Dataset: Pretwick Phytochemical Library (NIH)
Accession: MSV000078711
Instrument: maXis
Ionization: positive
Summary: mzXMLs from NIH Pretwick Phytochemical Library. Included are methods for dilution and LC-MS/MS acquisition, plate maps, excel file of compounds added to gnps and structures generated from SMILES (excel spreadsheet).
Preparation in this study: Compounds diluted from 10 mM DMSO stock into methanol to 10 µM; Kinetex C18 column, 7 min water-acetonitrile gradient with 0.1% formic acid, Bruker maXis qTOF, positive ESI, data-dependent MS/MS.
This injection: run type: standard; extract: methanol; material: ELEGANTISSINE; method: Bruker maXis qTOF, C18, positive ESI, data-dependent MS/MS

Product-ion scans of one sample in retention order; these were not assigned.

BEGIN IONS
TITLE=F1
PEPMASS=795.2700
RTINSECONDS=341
428.8654 100
155.0541 89
793.5015 87
485.7245 83
214.1800 78
521.8083 78
438.1893 76
474.8199 76
537.3867 76
214.0868 74
660.3234 74
359.0940 72
226.9568 70
451.1447 70
538.3867 70
501.8042 69
540.3928 69
672.1593 67
565.1259 65
599.9582 63
107.9679 61
253.0569 59
345.0865 59
785.4097 59
587.3068 57
793.6192 56
561.3518 54
664.2621 52
END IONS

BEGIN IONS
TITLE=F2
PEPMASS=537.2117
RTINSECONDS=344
263.0695 100
297.0744 86
199.0686 67
351.1805 65
498.3197 64
128.9551 63
146.1043 61
167.0186 61
247.9258 60
209.1132 58
206.0707 56
311.1412 54
153.0631 52
223.0699 52
264.0655 52
493.3473 52
453.9558 51
166.0734 49
225.0749 48
416.4193 45
133.0692 44
303.0775 44
331.2056 44
370.9002 44
237.2290 43
195.0816 40
315.8350 40
224.0757 39
END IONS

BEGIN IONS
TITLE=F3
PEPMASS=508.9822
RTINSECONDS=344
263.0674 100
195.0829 69
241.0818 42
234.8440 30
152.8884 28
213.0254 28
177.0687 28
167.0804 26
223.0770 26
159.0749 25
281.0764 25
344.8575 22
152.0675 21
262.9702 21
264.0686 20
297.0649 20
477.3003 20
504.3624 20
332.1734 20
153.0754 19
307.0020 18
311.1272 18
204.9210 17
372.1508 17
252.0797 17
224.0757 16
369.1391 16
199.0293 16
END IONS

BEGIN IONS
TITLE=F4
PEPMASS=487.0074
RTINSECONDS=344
223.0771 100
241.0873 57
195.0789 48
224.0808 37
158.9620 29
213.0806 26
205.0586 25
166.0760 23
152.0663 23
203.9818 23
243.0891 21
207.7997 20
175.1348 20
180.0601 19
244.9763 19
206.0707 18
150.0616 18
240.9218 17
311.1237 17
374.1115 16
283.0732 15
99.8562 15
130.1149 14
189.0249 14
200.0161 14
442.1271 14
171.0813 14
181.0586 14
END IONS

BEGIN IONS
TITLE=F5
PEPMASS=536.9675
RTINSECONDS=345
263.0673 100
297.0697 78
223.0762 60
264.0746 39
181.0738 35
167.0842 32
135.0001 31
225.1138 27
150.9774 27
298.0847 26
347.1233 26
238.7459 24
113.9848 24
535.2378 24
194.0767 23
481.0822 22
199.8276 21
240.8818 21
373.1269 21
311.1238 20
401.2069 20
195.0794 19
226.0614 19
168.0543 19
422.8858 18
182.0634 18
282.8926 18
205.0635 17
END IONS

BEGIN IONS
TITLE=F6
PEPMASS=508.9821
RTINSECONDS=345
241.0847 100
263.0652 98
223.0735 80
195.0809 71
264.0704 54
105.0330 52
349.1732 50
238.8689 47
196.0838 44
224.0818 44
227.9626 44
205.0635 43
105.0738 41
199.0717 40
243.0955 40
275.9825 40
204.9951 39
193.0135 36
240.9127 34
265.0692 33
309.1015 33
240.9652 31
300.8193 29
152.0627 27
346.9713 27
507.1512 27
187.0436 21
394.1403 16
END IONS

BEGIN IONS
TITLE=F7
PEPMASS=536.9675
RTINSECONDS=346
223.0744 100
263.0679 95
297.0712 79
241.0834 73
366.9627 48
178.0759 43
321.1093 41
363.8987 39
195.0803 38
411.8345 38
154.9922 37
296.9551 36
115.0774 34
181.0648 34
534.3309 34
235.9341 34
179.0680 33
344.1336 33
337.1104 32
185.0970 31
240.2674 31
338.8740 31
505.3507 31
199.0771 30
224.0787 30
147.8294 30
216.9240 30
264.0752 30
END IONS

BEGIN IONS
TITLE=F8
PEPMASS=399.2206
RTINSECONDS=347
296.2936 100
283.2510 42
396.3876 38
231.0470 37
343.1336 37
211.1443 36
234.9996 35
97.9896 34
325.1700 34
395.1325 34
109.1000 32
317.1060 31
337.1104 29
357.1508 23
296.8900 13
311.8332 11
END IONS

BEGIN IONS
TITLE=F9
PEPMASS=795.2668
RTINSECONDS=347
107.9700 100
200.9827 95
408.0265 89
344.2258 86
589.3251 84
328.0367 77
216.9181 74
229.0155 72
511.8905 68
701.4293 68
330.9159 67
713.0844 63
158.9620 61
725.2748 61
371.1494 60
550.6710 60
620.7618 60
577.7481 56
184.8967 53
479.0760 53
520.8770 53
591.2303 51
466.1609 47
593.6912 46
279.0659 42
392.1788 42
508.8196 40
572.1265 40
END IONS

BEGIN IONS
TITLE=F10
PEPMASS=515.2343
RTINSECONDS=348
143.0168 100
195.0786 65
370.1566 52
259.0375 49
226.9567 45
181.0681 40
253.1106 40
124.1105 39
283.2705 39
242.0876 38
105.0022 37
234.9688 36
433.1831 35
398.8000 35
114.9514 34
128.9482 33
289.1577 33
231.0891 32
402.8564 32
344.1367 31
427.1564 30
119.1283 29
129.9808 28
133.0300 27
224.0785 26
459.1738 25
402.3891 23
436.7654 18
END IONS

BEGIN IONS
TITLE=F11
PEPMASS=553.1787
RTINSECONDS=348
233.0921 100
289.1510 81
259.1785 57
321.1767 52
172.8768 49
280.9038 49
390.8866 48
251.1018 46
241.0815 44
271.0940 44
313.1891 44
538.7374 44
99.9198 41
550.6330 41
250.1744 40
500.0978 40
263.0657 38
307.1620 35
211.9865 34
330.1773 33
407.2465 33
212.1835 31
498.2036 28
399.1896 26
551.3244 24
268.7071 17
472.1295 17
213.0280 10
END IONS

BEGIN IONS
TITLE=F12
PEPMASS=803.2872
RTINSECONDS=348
537.3929 100
538.3975 63
540.3964 44
264.0878 26
369.2075 22
343.1369 19
310.9127 18
537.9755 17
586.9304 17
654.9639 16
683.0229 15
562.8190 15
289.1493 14
289.2035 14
384.8698 14
377.2396 14
539.4094 14
451.1022 14
512.1106 14
487.7704 13
609.8112 13
536.6053 13
653.2120 13
526.1314 12
445.1448 11
263.0797 11
561.8939 11
658.0236 11
END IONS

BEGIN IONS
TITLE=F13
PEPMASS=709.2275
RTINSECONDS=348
377.1275 100
651.0427 95
412.4199 82
470.8646 78
233.0993 76
292.3053 75
345.1306 75
505.8021 71
661.4851 64
370.8730 62
627.1045 62
372.1888 60
416.1792 58
658.8304 58
359.2598 56
473.0784 55
601.0113 55
334.9246 53
524.7628 47
472.1049 45
707.4506 45
464.7862 44
343.1332 42
527.7853 42
425.1801 36
471.2361 35
704.5472 31
432.7980 29
END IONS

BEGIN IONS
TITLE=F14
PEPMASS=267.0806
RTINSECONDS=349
98.9852 100
198.1235 21
191.1020 18
161.0566 17
238.1312 14
225.1407 5
END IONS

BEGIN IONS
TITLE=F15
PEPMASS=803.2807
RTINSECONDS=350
537.3890 100
539.3959 45
538.3873 38
311.1272 33
107.9659 32
309.0070 32
349.1731 32
373.1883 30
719.7327 28
289.1463 26
287.1193 25
538.4426 24
288.9259 23
471.1114 22
540.2914 21
233.0936 21
348.8571 21
505.8834 21
420.9030 20
554.9200 20
653.2443 20
755.6341 20
422.2515 19
525.2834 19
537.8885 19
449.2406 17
471.7251 17
537.6808 17
END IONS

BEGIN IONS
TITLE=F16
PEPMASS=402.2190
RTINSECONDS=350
283.2605 100
284.2677 30
285.2742 22
186.8748 22
151.1437 21
227.0530 19
146.1091 18
275.8502 17
187.1688 17
283.2039 17
184.0209 16
303.1087 15
318.2377 15
193.1268 14
107.0867 14
283.9178 13
296.2936 12
230.1373 12
275.1433 11
286.3071 8
147.9505 8
286.9372 8
284.1257 6
END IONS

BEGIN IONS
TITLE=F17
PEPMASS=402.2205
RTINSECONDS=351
283.2622 100
240.1906 28
388.2714 24
284.2697 22
216.9360 21
186.9730 21
147.1190 20
387.2367 20
165.1721 18
173.0945 18
285.2738 18
158.9396 18
210.9104 18
315.1920 17
271.9342 16
358.1148 16
146.9091 15
389.1896 15
390.6870 15
285.3552 12
218.0484 10
369.2467 10
343.1378 10
END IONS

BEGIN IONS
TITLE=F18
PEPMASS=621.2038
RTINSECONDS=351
538.1154 100
302.8805 74
189.9539 71
239.9655 71
456.8621 71
191.1270 69
289.1636 68
409.2502 68
226.9453 66
537.1462 65
115.0712 60
162.9390 60
224.9051 58
420.1484 58
579.3813 57
332.8453 55
367.9361 55
211.0867 54
301.8734 54
306.1869 54
456.9770 51
443.1494 48
579.3095 45
433.1387 43
343.1267 42
539.4042 42
367.2378 38
382.9795 38
END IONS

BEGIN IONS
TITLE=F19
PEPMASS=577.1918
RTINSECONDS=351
177.0763 100
495.0425 91
409.1495 88
321.6985 80
188.0441 78
204.1072 76
244.0959 75
358.1675 75
322.1806 68
240.0857 66
167.0112 63
575.2926 63
294.8944 58
511.2520 58
455.3404 54
516.0604 51
422.9640 49
541.1298 49
297.9475 47
456.1349 47
282.8761 46
349.2107 46
575.4215 42
348.8017 39
358.1412 32
536.9341 32
563.6613 31
355.1212 8
END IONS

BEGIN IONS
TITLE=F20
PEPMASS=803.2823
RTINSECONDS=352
538.3959 100
537.3979 73
328.8848 33
107.9660 32
410.9712 31
383.1470 28
539.2332 28
539.3892 27
249.1530 26
609.7145 26
506.7752 23
537.1970 23
575.7510 23
261.1052 23
357.1551 23
576.7925 22
263.0622 21
538.4848 20
549.0616 20
568.0974 20
735.3606 20
270.9636 20
505.8034 20
538.2677 20
541.9820 20
671.7274 19
327.0820 19
489.8177 19
END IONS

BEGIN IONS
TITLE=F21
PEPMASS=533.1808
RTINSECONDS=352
263.0693 100
297.0717 72
141.0890 42
241.0795 40
128.9529 38
236.1614 38
281.0878 38
161.0769 37
175.1507 37
218.9249 37
174.8322 36
246.0555 36
321.7982 35
406.2196 35
203.0280 34
400.2607 33
205.0636 33
196.0894 30
206.8859 28
187.0436 28
268.9262 28
515.3821 28
242.0911 26
531.4045 26
262.1448 25
321.0524 24
223.0773 23
507.2946 21
END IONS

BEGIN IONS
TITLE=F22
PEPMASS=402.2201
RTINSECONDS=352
283.2618 100
226.0645 39
284.2784 39
216.0894 38
302.2986 26
275.0543 22
188.1040 22
214.9324 21
239.1335 20
274.8034 19
END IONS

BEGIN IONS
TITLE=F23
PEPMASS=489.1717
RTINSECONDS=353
307.9863 100
436.1507 91
302.1982 90
365.1531 84
269.0404 81
323.2350 81
284.8879 78
238.8751 74
442.2111 74
154.0967 72
343.1301 64
419.1696 62
442.1525 62
401.1609 57
366.1399 55
144.9280 53
333.7498 53
487.3274 53
408.2238 52
446.1119 50
173.0839 48
383.1467 45
423.1765 41
418.2980 34
445.2338 31
END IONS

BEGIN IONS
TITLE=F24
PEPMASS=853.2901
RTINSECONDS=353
263.1964 100
574.6049 100
623.3632 96
151.0410 94
782.0955 86
590.0891 84
358.8493 82
495.1927 82
646.2993 78
158.9596 76
172.9582 76
759.0466 76
809.0742 74
337.1068 70
421.2217 70
668.7537 70
157.1331 68
399.2261 68
537.3843 68
226.9481 60
606.2739 60
243.1358 58
357.1322 58
144.9304 56
370.1113 56
430.8755 56
832.8648 54
629.1008 52
END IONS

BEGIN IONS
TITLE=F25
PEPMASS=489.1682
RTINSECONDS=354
401.1491 100
419.2062 95
180.9024 82
365.1367 80
385.1009 79
386.1679 77
454.2789 73
136.1705 70
268.9882 68
383.1415 64
132.9797 62
410.1764 61
384.0783 59
377.3833 57
213.1097 55
384.1680 55
369.1317 52
371.2378 52
213.8309 50
419.1655 50
239.1243 45
436.6704 38
417.1509 34
293.9278 25
371.1611 25
470.7747 25
438.1065 21
END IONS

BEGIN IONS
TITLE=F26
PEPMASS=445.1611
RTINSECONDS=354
194.0268 100
405.1813 96
254.0269 89
324.3273 83
155.9726 81
227.0620 81
175.1086 80
311.1975 78
192.9389 72
120.0972 68
254.9985 68
382.1578 68
358.1334 52
353.0405 35
443.4927 33
END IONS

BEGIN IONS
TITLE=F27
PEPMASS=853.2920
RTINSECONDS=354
264.0559 100
536.1315 100
357.1660 95
370.0500 83
273.1266 73
439.1486 73
513.7657 71
176.1293 68
289.1465 68
812.8489 63
452.1223 60
537.1366 60
671.1749 57
675.9943 57
510.0642 56
553.3788 56
371.1611 52
522.4092 52
537.4072 52
538.4012 52
675.3373 52
592.7172 49
822.7579 49
840.9139 49
335.2130 48
388.9341 48
612.9865 44
692.1257 44
END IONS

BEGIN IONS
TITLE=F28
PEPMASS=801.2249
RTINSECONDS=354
343.1301 100
520.8092 96
396.1700 94
287.1666 92
387.1815 90
669.7578 86
245.0949 80
437.7150 80
537.2703 80
539.3807 80
228.1310 78
226.1602 75
524.7135 75
544.8580 75
270.0795 71
353.8263 67
362.9138 67
625.0290 67
573.7513 65
372.1664 61
537.3944 61
797.1676 53
798.4709 53
560.0753 51
410.9063 49
448.1615 49
660.1247 49
736.4290 49
END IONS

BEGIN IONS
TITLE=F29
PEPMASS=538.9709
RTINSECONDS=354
263.0686 100
537.3958 96
297.0834 51
228.0378 38
264.0769 35
210.1017 34
435.8058 34
307.1137 31
153.9509 31
396.9309 29
281.0778 29
196.0866 28
265.0822 28
116.8583 27
168.0930 27
347.9099 27
489.2449 26
241.0841 25
285.3483 25
371.1483 25
431.9380 25
458.3987 25
242.0880 24
158.9718 24
190.9123 24
261.0021 24
441.1152 22
126.0204 22
END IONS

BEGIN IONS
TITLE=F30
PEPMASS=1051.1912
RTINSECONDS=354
537.3932 100
538.3870 71
129.0501 41
540.3934 34
337.2275 33
537.1508 33
538.7984 33
483.4337 32
540.4490 32
538.1326 30
536.2881 30
263.7747 29
536.8506 29
537.0074 28
755.1202 27
264.0689 27
974.0327 27
226.9511 26
297.0753 26
542.5933 26
492.0884 25
711.9319 25
539.3973 24
749.9825 24
489.8614 23
512.0709 23
615.0677 23
263.0737 23
END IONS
